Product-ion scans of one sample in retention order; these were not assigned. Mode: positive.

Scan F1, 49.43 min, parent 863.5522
518.5997: 36;
520.5826: 41;
521.6715: 35;
525.3038: 36;
537.5592: 50;
538.7473: 45;
539.6901: 62;
581.4365: 48;
603.7548: 36;
803.5178: 36;
808.6302: 39;
820.7039: 41;
845.6638: 100;
846.6687: 56

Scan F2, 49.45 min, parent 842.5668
184.0392: 48;
401.2444: 33;
552.3089: 31;
561.2561: 28;
680.4963: 99;
701.2732: 46;
702.6260: 33;
728.4570: 58;
744.1667: 49;
754.5538: 27;
757.6449: 40;
783.4905: 91;
796.7955: 38;
824.8263: 100

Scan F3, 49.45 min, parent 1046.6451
884.5939: 10;
885.5949: 1;
1046.6429: 100

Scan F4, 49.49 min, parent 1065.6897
559.2268: 13;
564.7886: 15;
571.4783: 17;
653.4772: 14;
747.7045: 18;
902.5979: 17;
903.6182: 85;
904.9742: 17;
1011.4948: 24;
1018.4443: 17;
1036.3162: 24;
1043.9115: 29;
1047.7688: 100;
1048.7242: 16

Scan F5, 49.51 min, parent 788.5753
183.9601: 100;
520.3575: 8;
522.2355: 14;
524.3691: 6;
602.6475: 6;
603.5765: 25;
605.4467: 6;
647.6721: 9;
770.6853: 49;
771.5374: 9

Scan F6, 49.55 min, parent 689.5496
155.0922: 18;
184.0679: 100;
209.1411: 39;
265.2596: 28;
333.3813: 28;
469.3636: 55;
485.3906: 40;
592.1179: 39;
599.6382: 43;
615.6779: 95;
622.7956: 15;
626.8685: 100;
647.7355: 38;
671.5891: 74

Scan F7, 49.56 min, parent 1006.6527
252.2653: 13;
264.2649: 100;
265.2686: 8;
282.2751: 15;
502.4911: 5;
504.5066: 7;
520.5013: 10

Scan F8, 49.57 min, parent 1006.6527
264.2427: 53;
502.5280: 63;
504.6558: 8;
520.5409: 100;
682.6577: 17;
844.6975: 48

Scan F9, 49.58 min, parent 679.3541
567.4902: 11;
607.3423: 7;
622.7418: 18;
623.4348: 100;
633.4462: 6;
663.6490: 5

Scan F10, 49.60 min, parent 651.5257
91.0530: 100;
93.0687: 65;
95.0843: 89;
105.0684: 65;
107.0841: 30;
109.0997: 54;
117.0682: 63;
119.0839: 59;
129.0681: 32;
131.0837: 70;
133.0992: 28;
143.0834: 26;
145.0989: 43;
184.0704: 57

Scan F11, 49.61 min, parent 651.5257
143.0688: 7;
157.0597: 6;
169.0468: 8;
201.2245: 12;
211.1080: 16;
213.0967: 9;
225.0550: 8;
239.2175: 7;
267.2601: 6;
293.1574: 9;
311.2014: 8;
325.1935: 6;
341.3315: 100;
367.4017: 18

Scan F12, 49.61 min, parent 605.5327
95.0842: 45;
96.0876: 15;
97.0998: 23;
109.0997: 31;
110.1030: 11;
111.1153: 13;
121.0994: 26;
122.1026: 11;
135.1148: 26;
136.1181: 11;
149.1302: 12;
265.2485: 18;
266.2519: 23;
605.5319: 100

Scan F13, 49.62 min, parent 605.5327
149.1372: 8;
151.1978: 8;
247.2225: 11;
265.3174: 70;
266.3155: 100;
267.3252: 42;
321.2918: 19;
322.3808: 23;
323.3320: 21;
324.2694: 11;
493.5240: 16;
530.6667: 13;
531.6702: 27;
587.6290: 25

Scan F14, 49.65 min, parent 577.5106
95.0843: 47;
97.0999: 21;
109.0997: 30;
111.1154: 11;
121.0994: 20;
123.1151: 19;
135.1149: 21;
137.1305: 10;
149.1303: 9;
237.2176: 5;
239.2334: 8;
247.2384: 7;
265.2485: 15;
577.5101: 100

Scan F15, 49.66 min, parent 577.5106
123.1131: 5;
137.0978: 11;
149.0491: 11;
151.1576: 8;
219.2294: 15;
237.1476: 40;
239.2335: 48;
240.1727: 6;
247.2707: 19;
265.2056: 100;
267.2884: 15;
321.2935: 13;
503.5835: 12;
559.5299: 5

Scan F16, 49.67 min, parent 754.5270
183.9775: 100;
184.9982: 13;
694.5428: 14;
695.5349: 9;
696.5227: 12;
697.4402: 5

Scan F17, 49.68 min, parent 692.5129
184.0379: 100;
483.5399: 5;
569.3709: 5;
637.2969: 7;
674.8538: 9;
675.5461: 12

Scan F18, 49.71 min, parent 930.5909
286.8937: 35;
586.5475: 46;
600.2630: 37;
669.4933: 48;
670.4899: 38;
842.4911: 29;
848.6284: 54;
867.8107: 27;
871.7179: 38;
873.7755: 29;
874.7419: 26;
885.6898: 34;
909.5986: 42;
911.7887: 100

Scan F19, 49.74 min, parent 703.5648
184.1354: 100;
335.2133: 4;
377.1361: 5;
495.3689: 5;
550.4433: 4;
551.6293: 6;
684.7658: 9;
685.6552: 19

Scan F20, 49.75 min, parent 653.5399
91.0530: 50;
93.0686: 47;
95.0843: 76;
97.0999: 29;
105.0684: 43;
107.0841: 33;
109.0997: 50;
119.0838: 53;
121.0994: 60;
133.0992: 39;
135.1148: 47;
203.1763: 25;
265.2488: 26;
653.5383: 100

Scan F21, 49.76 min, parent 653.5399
135.0199: 14;
159.1479: 11;
175.1444: 14;
199.0858: 19;
203.2100: 16;
223.0763: 11;
265.2656: 64;
321.3900: 11;
339.3412: 50;
343.2951: 14;
369.3874: 13;
371.3635: 100;
373.4411: 11;
579.7301: 16

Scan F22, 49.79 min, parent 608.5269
295.2586: 100;
339.2947: 13;
343.1839: 46;
367.3262: 34;
407.4245: 52;
463.1962: 22;
469.1824: 26;
548.2256: 48;
552.4306: 59;
567.7709: 35;
591.6835: 36;
594.0279: 85

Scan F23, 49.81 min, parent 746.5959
184.0417: 100;
185.0368: 11;
364.2785: 18;
390.3281: 5;
408.3894: 11;
517.3621: 5;
548.4819: 4;
561.4065: 5;
587.6074: 9;
606.1284: 5;
687.4857: 4;
690.5365: 6;
727.7217: 6;
729.7368: 24

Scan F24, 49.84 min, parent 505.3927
174.1368: 8;
331.3728: 8;
349.2831: 10;
393.4008: 14;
401.1872: 11;
432.2790: 10;
445.4424: 12;
448.2628: 8;
458.8730: 8;
463.3127: 13;
469.2654: 12;
487.4132: 100;
488.4270: 17;
489.1149: 16

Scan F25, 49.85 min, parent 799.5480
232.1933: 9;
407.2301: 29;
543.3702: 34;
581.5897: 9;
601.4426: 9;
695.4563: 36;
710.5236: 23;
741.6909: 26;
743.4320: 100;
781.6930: 23;
782.6781: 15

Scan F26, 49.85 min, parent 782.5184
102.0536: 11;
184.0705: 100;
185.0741: 13;
186.0751: 4;
219.1710: 4;
509.4648: 5;
583.5001: 5

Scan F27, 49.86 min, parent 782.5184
184.0428: 92;
491.3053: 19;
509.4587: 56;
510.1477: 17;
583.7276: 100;
599.5862: 14;
601.4923: 21;
663.6958: 15;
681.5416: 34;
700.3253: 48;
723.5992: 48;
724.8179: 14;
764.6523: 41;
773.6923: 24

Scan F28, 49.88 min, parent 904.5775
300.9897: 51;
492.2801: 39;
605.1417: 42;
627.7194: 45;
628.7841: 44;
644.3683: 46;
662.5225: 31;
732.6263: 49;
779.1495: 33;
807.1366: 40;
846.6902: 100;
869.6545: 45;
886.6672: 84;
887.6537: 59

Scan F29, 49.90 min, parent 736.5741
184.0338: 9;
185.0419: 8;
464.3672: 8;
465.3207: 7;
482.4263: 100;
483.3824: 52;
556.5989: 8;
718.7787: 4;
719.6414: 8

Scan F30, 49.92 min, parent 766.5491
184.0041: 70;
364.3489: 15;
375.2498: 20;
392.3516: 12;
403.3430: 18;
463.4511: 13;
577.5950: 34;
607.6212: 13;
625.5859: 85;
707.6509: 32;
708.5714: 15;
748.5881: 75;
749.6019: 100;
766.5498: 49

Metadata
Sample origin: Homo sapiens
MS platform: LTQ Orbitrap Velos
Sample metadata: strain: Calu-3; material: cultured lung cells, lipid extract; extract: MPLEx chloroform/methanol, organic phase (lipids); method: lipidomics LC-MS/MS, positive mode, C18 column, LTQ Orbitrap Velos; time: 48 h; treatment: pandemic H1N1 influenza virus (Cal04)
Project: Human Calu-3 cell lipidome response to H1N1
